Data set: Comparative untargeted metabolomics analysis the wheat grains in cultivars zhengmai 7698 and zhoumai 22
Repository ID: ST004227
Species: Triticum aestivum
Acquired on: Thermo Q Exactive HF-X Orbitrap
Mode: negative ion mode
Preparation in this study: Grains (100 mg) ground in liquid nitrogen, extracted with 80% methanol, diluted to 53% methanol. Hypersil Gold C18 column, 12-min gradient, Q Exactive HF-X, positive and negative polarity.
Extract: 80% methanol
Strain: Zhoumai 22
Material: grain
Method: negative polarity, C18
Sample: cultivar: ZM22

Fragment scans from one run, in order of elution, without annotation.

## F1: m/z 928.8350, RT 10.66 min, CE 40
strong (>30%): 213.924 213.898
medium (5-30%): 300.971 301.011 118.113 650.944 678.433 74.955 196.105 140.833

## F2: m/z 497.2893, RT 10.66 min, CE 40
strong (>30%): 269.248 497.289 300.985 157.012 89.023
medium (5-30%): 152.996 292.992 112.985 72.022 80.887 66.921

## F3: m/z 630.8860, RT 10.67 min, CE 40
strong (>30%): 300.993
medium (5-30%): 87.931 370.835 344.901

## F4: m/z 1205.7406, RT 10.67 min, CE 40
strong (>30%): 301.010 300.968 833.523 710.181 769.378 1173.793 111.118 85.052
medium (5-30%): 428.260 299.313

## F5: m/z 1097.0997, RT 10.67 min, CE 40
strong (>30%): 300.978 221.753 301.038 711.404
medium (5-30%): 221.774 139.973 350.984 383.951 222.265 88.985

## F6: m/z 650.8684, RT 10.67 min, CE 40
strong (>30%): 214.170
medium (5-30%): 300.993 509.075 53.057

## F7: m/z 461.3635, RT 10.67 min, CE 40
strong (>30%): 461.364 443.352 152.995
medium (5-30%): 300.999 279.238 415.329 78.959 123.045 324.967 399.370 425.347

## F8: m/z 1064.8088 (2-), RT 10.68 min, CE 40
strong (>30%): 215.818
medium (5-30%): 301.005 1546.714 265.360 529.199 482.215

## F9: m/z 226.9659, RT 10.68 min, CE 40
strong (>30%): 158.978 130.983
medium (5-30%): 114.987 102.988 142.993 163.000 218.005 206.989 178.994 86.993 221.746
weak (<5%): 181.072 166.995 221.767 92.995 70.998 167.105 128.996 63.078

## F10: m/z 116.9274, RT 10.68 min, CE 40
strong (>30%): 116.928
medium (5-30%): 99.925 51.295 62.354

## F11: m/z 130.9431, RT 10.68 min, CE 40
strong (>30%): 62.399 80.532 57.533

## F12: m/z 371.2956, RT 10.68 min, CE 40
strong (>30%): 371.296
medium (5-30%): 213.829
weak (<5%): 300.992 112.986 329.291 122.037 223.029 135.046 149.010 81.034 166.926 330.986 364.069 287.801

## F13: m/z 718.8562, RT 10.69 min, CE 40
strong (>30%): 300.994
medium (5-30%): 710.811 710.938 78.959 340.694 174.958

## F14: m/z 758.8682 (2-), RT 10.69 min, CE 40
strong (>30%): 300.980 221.754 221.733 221.775 614.841 421.396
medium (5-30%): 501.962 111.579 133.870

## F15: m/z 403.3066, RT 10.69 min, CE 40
strong (>30%): 300.979 130.943 115.920
medium (5-30%): 198.933 100.933 383.011 298.029 135.912 127.152 84.014

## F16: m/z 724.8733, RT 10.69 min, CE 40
strong (>30%): 218.155 112.986 301.007
medium (5-30%): 316.948 564.599 205.787

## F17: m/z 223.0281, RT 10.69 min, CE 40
strong (>30%): 223.028
medium (5-30%): 74.990 149.009
weak (<5%): 206.997 93.000 202.996 182.989 112.986 150.989

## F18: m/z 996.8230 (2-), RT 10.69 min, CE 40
strong (>30%): 300.971 301.012 710.776
medium (5-30%): 175.346 648.860 179.961 148.024

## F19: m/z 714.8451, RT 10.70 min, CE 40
strong (>30%): 255.233 152.995
medium (5-30%): 78.958 300.994 458.268
weak (<5%): 255.204 96.969 710.757 71.023 628.407 91.935

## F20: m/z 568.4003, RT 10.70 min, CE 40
strong (>30%): 508.342 568.402 283.265
medium (5-30%): 301.222 221.757 78.958 301.002 300.946 195.188 416.140 221.782 194.176
weak (<5%): 254.911 92.928

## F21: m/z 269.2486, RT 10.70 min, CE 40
strong (>30%): 269.249
weak (<5%): 228.992 248.999 132.979 116.996 178.993

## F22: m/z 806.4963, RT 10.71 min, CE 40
strong (>30%): 213.836 213.863 300.974
medium (5-30%): 279.236 686.388 114.117 268.940 80.062

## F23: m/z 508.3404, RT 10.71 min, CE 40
strong (>30%): 283.264 508.341
medium (5-30%): 301.008 78.959 224.072 300.967
weak (<5%): 283.231 168.044 464.662 306.958 182.048

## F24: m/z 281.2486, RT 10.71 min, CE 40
strong (>30%): 281.249
weak (<5%): 281.216 281.200 281.177

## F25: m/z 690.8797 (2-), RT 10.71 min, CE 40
strong (>30%): 220.152
medium (5-30%): 300.982 220.171 557.103 434.931 1073.736 1083.977 114.604 112.943

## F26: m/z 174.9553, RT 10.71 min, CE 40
strong (>30%): 146.960 118.965
medium (5-30%): 174.955 160.976
weak (<5%): 132.981 102.970 146.989

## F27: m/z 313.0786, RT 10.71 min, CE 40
strong (>30%): 91.021
medium (5-30%): 74.990 300.990 267.271 93.001
weak (<5%): 297.049 176.960 178.994 252.991 216.992

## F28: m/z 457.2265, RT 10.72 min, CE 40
strong (>30%): 115.920 216.255
medium (5-30%): 100.932 300.988 172.955 99.925 116.929
weak (<5%): 279.160 147.947 80.051

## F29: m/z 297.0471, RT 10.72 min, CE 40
strong (>30%): 297.048 149.009
medium (5-30%): 264.985 216.248 160.978 92.928 221.754 276.992 281.020 228.992 256.986 102.956 132.981 116.986
weak (<5%): 221.775 160.963

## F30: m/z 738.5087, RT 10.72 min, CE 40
strong (>30%): 279.233
medium (5-30%): 152.995 738.514 78.958 300.993
weak (<5%): 279.201 89.017 320.391 121.865 304.970

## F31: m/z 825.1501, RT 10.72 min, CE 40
strong (>30%): 301.008 279.237 300.967 710.885 710.757 277.220
medium (5-30%): 89.024 617.420 704.409 78.051 63.034

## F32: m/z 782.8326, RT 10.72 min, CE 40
strong (>30%): 300.991 255.234
medium (5-30%): 324.968 182.913 519.857 379.038 236.840

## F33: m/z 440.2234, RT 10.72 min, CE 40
strong (>30%): 440.223 99.925 300.986 155.951
medium (5-30%): 283.271 115.921 259.873 116.929 143.874 74.971 63.041

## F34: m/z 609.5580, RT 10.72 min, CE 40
strong (>30%): 300.990
medium (5-30%): 413.464 473.295 601.361 197.239 313.044 130.824

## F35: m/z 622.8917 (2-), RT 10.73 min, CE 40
strong (>30%): 301.008 711.417 300.966
medium (5-30%): 711.298 123.269 236.897 389.922 252.310 304.919 448.234 139.836 170.616

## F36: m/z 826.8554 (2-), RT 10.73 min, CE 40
strong (>30%): 279.233 766.541 301.004
medium (5-30%): 710.174 280.234 956.172 390.115 479.442 696.566 322.422 363.975 239.614 167.873 114.630 131.310

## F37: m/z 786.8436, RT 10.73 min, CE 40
strong (>30%): 301.008 300.965 710.407
medium (5-30%): 562.086 358.033 87.061 76.022 74.059 81.013 750.042

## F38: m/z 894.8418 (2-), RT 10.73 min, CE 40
strong (>30%): 301.010 300.968 710.432 1005.776
medium (5-30%): 632.138 530.025 342.743 868.070

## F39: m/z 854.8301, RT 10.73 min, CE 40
strong (>30%): 300.994
medium (5-30%): 513.653 115.109 414.349 146.040 640.220 448.234

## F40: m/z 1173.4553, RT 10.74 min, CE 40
strong (>30%): 301.003 710.602
medium (5-30%): 300.961 398.977 85.096

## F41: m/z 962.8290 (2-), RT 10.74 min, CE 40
strong (>30%): 300.996 711.084
medium (5-30%): 908.005 414.375 220.935 231.401

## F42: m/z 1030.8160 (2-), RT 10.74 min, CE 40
strong (>30%): 301.001 221.752 221.774 300.942
medium (5-30%): 1485.007 221.730 1205.460 454.211 509.106 220.415 141.504

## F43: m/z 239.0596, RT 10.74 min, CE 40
strong (>30%): 223.028 102.956
medium (5-30%): 91.021 74.990
weak (<5%): 223.005 222.993 149.009 206.999 112.986 93.001 218.989 190.994

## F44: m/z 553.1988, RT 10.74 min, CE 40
strong (>30%): 112.985 349.237 216.941 281.249
medium (5-30%): 216.966 102.956 463.414 301.004 300.973 298.313 352.859

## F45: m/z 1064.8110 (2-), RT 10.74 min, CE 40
strong (>30%): 300.981 709.755
medium (5-30%): 1456.908 361.634 420.868 798.842 260.804 159.597

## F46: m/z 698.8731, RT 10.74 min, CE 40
strong (>30%): 301.008 374.294 300.966 118.051
medium (5-30%): 193.972

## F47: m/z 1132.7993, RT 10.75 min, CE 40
strong (>30%): 300.991
medium (5-30%): 710.221 1031.380 589.519 558.534 484.129

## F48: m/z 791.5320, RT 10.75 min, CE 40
strong (>30%): 300.995 711.386
medium (5-30%): 279.238 464.393 124.165 259.872 113.103

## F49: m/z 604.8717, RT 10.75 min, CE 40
strong (>30%): 300.987 221.741 221.762 387.072
medium (5-30%): 57.064 82.975

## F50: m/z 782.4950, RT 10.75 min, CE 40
strong (>30%): 213.984 300.988 214.010
medium (5-30%): 419.357 424.822 461.824 481.463

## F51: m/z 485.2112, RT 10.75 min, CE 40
strong (>30%): 349.237 112.985 300.992 281.252
medium (5-30%): 102.956 78.959 381.184 300.957 97.965 429.939 84.950

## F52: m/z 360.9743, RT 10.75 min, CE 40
strong (>30%): 157.011 89.023 300.976
medium (5-30%): 112.986 301.016 293.183 280.988 252.993 225.001 96.960 269.999 224.270 132.975 340.994 258.160

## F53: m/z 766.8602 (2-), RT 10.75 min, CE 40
strong (>30%): 279.233 214.786 214.812 300.986
medium (5-30%): 280.237 277.218 824.830 189.750 922.197 633.154 219.767 152.427

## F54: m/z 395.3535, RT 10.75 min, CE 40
strong (>30%): 395.356 300.992 190.928 102.948 146.938
medium (5-30%): 349.352 374.991 288.896 112.986 59.888
weak (<5%): 82.909

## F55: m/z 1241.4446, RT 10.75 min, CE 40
strong (>30%): 301.003 300.962
medium (5-30%): 711.021 452.836 324.319 339.912 402.335 122.847 177.041 139.900

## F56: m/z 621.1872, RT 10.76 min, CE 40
strong (>30%): 300.989
medium (5-30%): 205.771 112.985 337.723 271.119 245.029 118.917 119.112

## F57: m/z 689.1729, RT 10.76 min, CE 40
strong (>30%): 301.000
medium (5-30%): 201.025 129.929 110.943 510.091

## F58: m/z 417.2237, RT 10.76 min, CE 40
strong (>30%): 349.236 281.248 112.985 300.994 102.956
medium (5-30%): 396.683 148.009 55.028

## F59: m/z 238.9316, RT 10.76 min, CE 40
strong (>30%): 223.028 102.956
medium (5-30%): 91.021 74.990
weak (<5%): 112.984 149.010 222.992 206.998 222.962 190.994

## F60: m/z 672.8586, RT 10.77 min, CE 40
strong (>30%): 301.003 255.235 78.959 300.961
medium (5-30%): 152.996 405.296 146.152 293.095 391.233 427.861 57.077

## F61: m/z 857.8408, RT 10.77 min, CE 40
strong (>30%): 300.987 221.760 301.050
medium (5-30%): 503.187 300.919 382.026 472.073 381.873

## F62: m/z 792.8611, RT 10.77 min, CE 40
strong (>30%): 300.980
medium (5-30%): 711.023 112.986 81.889 764.791 216.822 221.273 104.021 145.834 311.102 188.988 112.969 72.002

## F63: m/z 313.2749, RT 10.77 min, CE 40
strong (>30%): 313.275 267.270
medium (5-30%): 91.021 300.992
weak (<5%): 74.990 265.258 267.240 93.001 297.052 264.990 145.142 147.007 225.034
